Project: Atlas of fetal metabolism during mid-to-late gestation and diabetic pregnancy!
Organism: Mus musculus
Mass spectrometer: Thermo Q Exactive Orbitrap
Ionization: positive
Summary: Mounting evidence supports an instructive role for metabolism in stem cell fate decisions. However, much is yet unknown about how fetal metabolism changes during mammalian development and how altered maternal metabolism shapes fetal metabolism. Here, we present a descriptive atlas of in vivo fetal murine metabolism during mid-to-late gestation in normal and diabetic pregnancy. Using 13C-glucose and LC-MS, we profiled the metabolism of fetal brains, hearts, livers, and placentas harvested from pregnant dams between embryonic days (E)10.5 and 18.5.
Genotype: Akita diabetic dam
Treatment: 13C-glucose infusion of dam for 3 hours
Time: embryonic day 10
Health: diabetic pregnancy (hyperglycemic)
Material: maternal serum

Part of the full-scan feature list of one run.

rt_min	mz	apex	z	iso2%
12.98	257.149	1.2e4	-	-
12.98	322.909	1.1e4	-	-
12.98	245.024	8.1e3	-	-
12.98	300.927	5.7e3	-	-
13.03	212.013	3.0e4	-	-
13.03	211.116	1.8e4	-	-
13.03	189.065	1.4e4	-	-
13.03	189.107	1.3e4	-	-
13.03	189.125	1.0e4	-	-
13.03	331.001	4.6e3	-	-
13.10	190.131	2.1e4	-	-
13.10	252.130	9.5e3	-	-
13.10	303.957	9.1e3	-	-
13.10	144.113	8.5e3	-	-
13.10	363.923	6.5e3	-	-
13.16	391.959	1.3e4	-	-
13.16	295.972	6.9e3	-	-
13.16	189.123	6.7e3	-	-
13.16	129.127	5.0e3	-	-
13.21	318.938	1.0e4	-	-
13.21	205.004	8.4e3	-	-
13.21	198.007	5.9e3	-	-
13.21	321.912	4.6e3	-	-
13.28	203.006	5.5e4	-	-
13.28	212.078	6.8e3	-	-
13.28	138.055	5.2e3	-	-
13.33	141.051	9.4e4	-	-
13.33	212.127	3.2e4	-	-
13.33	143.048	1.3e4	-	-
13.33	400.886	9.7e3	-	-
13.33	193.143	5.6e3	-	-
13.33	195.974	5.2e3	-	-
13.33	405.198	4.4e3	-	-
13.39	201.972	2.3e4	-	-
13.39	313.982	1.4e4	-	-
13.39	167.047	1.3e4	-	-
13.39	341.941	9.3e3	-	-
13.39	169.086	6.1e3	-	-
13.39	277.087	4.9e3	-	-
13.45	212.084	3.0e4	-	-
13.45	242.999	1.7e4	-	-
13.45	181.030	1.0e4	-	-
13.45	244.033	7.2e3	-	-
13.45	198.943	6.6e3	-	-
13.45	204.007	6.5e3	-	-
13.45	199.041	6.1e3	-	-
13.45	187.945	5.2e3	-	-
13.45	182.093	4.9e3	-	-
13.45	221.088	4.8e3	-	-
13.45	188.091	4.7e3	-	-
13.45	300.200	4.5e3	-	-
13.51	197.008	1.2e4	-	-
13.51	181.089	8.8e3	-	-
13.51	166.097	5.6e3	-	-
13.51	242.157	4.8e3	-	-
13.57	212.105	2.4e4	-	-
13.57	225.020	1.6e4	-	-
13.57	212.056	8.3e3	-	-
13.57	208.088	6.6e3	-	-
13.57	149.059	5.1e3	-	-
13.62	212.015	3.5e4	-	-
13.62	312.999	2.0e4	-	-
13.62	118.052	6.5e3	-	-
13.62	158.922	6.2e3	-	-
13.62	151.086	5.2e3	-	-
13.69	212.060	3.8e4	-	-
13.69	212.177	3.2e4	-	-
13.69	212.123	1.2e4	-	-
13.69	224.128	8.2e3	-	-
13.69	118.073	6.7e3	-	-
13.69	104.082	4.7e3	-	-
13.69	206.102	4.4e3	-	-
13.75	320.927	1.1e4	-	-
13.75	300.843	5.1e3	-	-
13.75	157.028	5.1e3	-	-
13.75	171.120	4.8e3	-	-
13.75	348.976	4.2e3	-	-
13.80	257.932	2.4e5	-	-
13.80	274.958	7.9e4	-	-
13.80	262.887	6.3e4	-	-
13.80	212.090	5.5e4	-	-
13.80	279.914	3.3e4	-	-
13.80	284.869	2.6e4	-	-
13.80	257.151	1.3e4	-	-
13.80	344.927	1.1e4	-	-
13.80	325.883	7.9e3	-	-
13.80	325.895	7.2e3	-	-
13.80	217.950	6.9e3	-	-
13.80	303.901	6.1e3	-	-
13.80	321.912	5.6e3	-	-
13.80	278.861	5.3e3	-	-
13.86	86.060	1.5e4	-	-
13.86	284.196	1.0e4	-	-
13.86	366.909	9.6e3	-	-
13.86	148.060	9.3e3	-	-
13.86	136.042	8.5e3	-	-
13.86	306.851	7.2e3	-	-
13.86	95.061	5.9e3	-	-
13.86	229.154	5.4e3	-	-
13.86	342.201	5.0e3	-	-
13.86	113.071	4.9e3	-	-
13.86	415.210	4.7e3	-	-
13.86	177.086	4.7e3	-	-
13.92	212.116	1.1e4	-	-
13.92	171.088	6.2e3	-	-
13.92	89.071	6.1e3	-	-
13.92	201.112	6.0e3	-	-
13.92	220.177	4.9e3	-	-
14.04	337.898	1.3e5	-	-
14.04	354.924	9.5e4	-	-
14.04	212.175	3.2e4	-	-
14.04	359.880	2.9e4	-	-
14.04	342.853	2.8e4	-	-
14.04	400.895	2.2e4	-	-
14.04	364.835	2.1e4	-	-
14.04	405.849	1.3e4	-	-
14.04	212.074	1.1e4	-	-
14.04	150.026	5.6e3	-	-
14.10	246.133	9.2e3	-	-
14.10	134.081	5.6e3	-	-
14.10	129.066	5.5e3	-	-
14.10	112.076	5.0e3	-	-
14.10	165.030	4.5e3	-	-
14.10	225.123	4.3e3	-	-
14.16	212.090	4.8e4	-	-
14.16	212.011	3.7e4	-	-
14.16	434.890	9.3e3	-	-
14.16	239.148	6.0e3	-	-
14.16	198.123	5.6e3	-	-
14.16	421.320	4.5e3	-	-
14.16	271.226	4.2e3	-	-
14.21	497.886	8.6e3	-	-
14.21	157.097	8.1e3	-	-
14.21	262.143	6.2e3	-	-
14.21	236.112	5.5e3	-	-
14.21	104.059	5.5e3	-	-
14.21	207.059	4.4e3	-	-
14.21	102.013	4.2e3	-	-
14.27	173.117	7.8e3	-	-
14.27	417.863	5.6e3	-	-
14.34	212.059	3.3e4	-	-
14.34	200.164	5.1e3	-	-
14.39	212.126	3.3e4	-	-
14.39	220.925	1.1e4	-	-
14.45	122.081	4.6e4	-	-
14.45	212.062	3.3e4	-	-
14.45	214.099	3.2e4	-	-
14.45	212.084	3.2e4	-	-
14.45	269.010	8.3e3	-	-
14.51	159.076	1.1e4	-	-
14.51	123.007	9.8e3	-	-
14.51	100.025	9.1e3	-	-
14.51	114.055	7.0e3	-	-
14.51	220.177	5.2e3	-	-
14.57	261.120	3.2e4	-	-
14.57	180.061	1.8e4	-	-
14.57	212.052	1.3e4	-	-
14.57	238.179	8.3e3	-	-
14.57	200.128	7.4e3	-	-
14.57	104.042	6.3e3	-	-
14.57	274.930	5.5e3	-	-
14.57	157.028	5.4e3	-	-
14.63	212.109	1.1e4	-	-
14.63	212.137	1.0e4	-	-
14.63	212.117	9.3e3	-	-
14.63	212.073	9.1e3	-	-
14.63	256.983	8.0e3	-	-
14.63	311.944	7.7e3	-	-
14.63	148.096	7.1e3	-	-
14.63	400.885	6.8e3	-	-
14.63	117.102	6.3e3	-	-
14.63	240.997	5.9e3	-	-
14.63	151.086	5.4e3	-	-
14.68	171.149	2.5e5	-	-
14.68	194.084	1.8e5	1	-
14.68	275.090	2.9e4	1	23
14.68	315.157	1.9e4	-	-
14.68	179.027	1.2e4	-	-
14.68	143.081	1.2e4	-	-
14.68	257.967	8.0e3	-	-
14.68	229.154	5.8e3	-	-
14.68	223.979	5.1e3	-	-
14.68	164.136	4.8e3	-	-
14.68	284.294	4.8e3	-	-
14.74	280.983	1.1e4	-	-
14.74	216.123	5.7e3	-	-
14.74	207.059	5.3e3	-	-
14.74	207.124	5.2e3	-	-
14.74	290.034	4.8e3	-	-
14.74	300.201	4.8e3	-	-
14.74	331.001	4.3e3	-	-
14.80	275.977	7.7e3	-	-
14.86	212.129	4.0e4	-	-
14.86	163.032	2.9e4	-	-
14.86	196.080	1.1e4	-	-
14.86	137.980	1.1e4	-	-
14.86	212.053	1.0e4	-	-
14.86	153.091	8.9e3	-	-
14.86	139.050	8.7e3	-	-
14.86	244.117	6.6e3	-	-
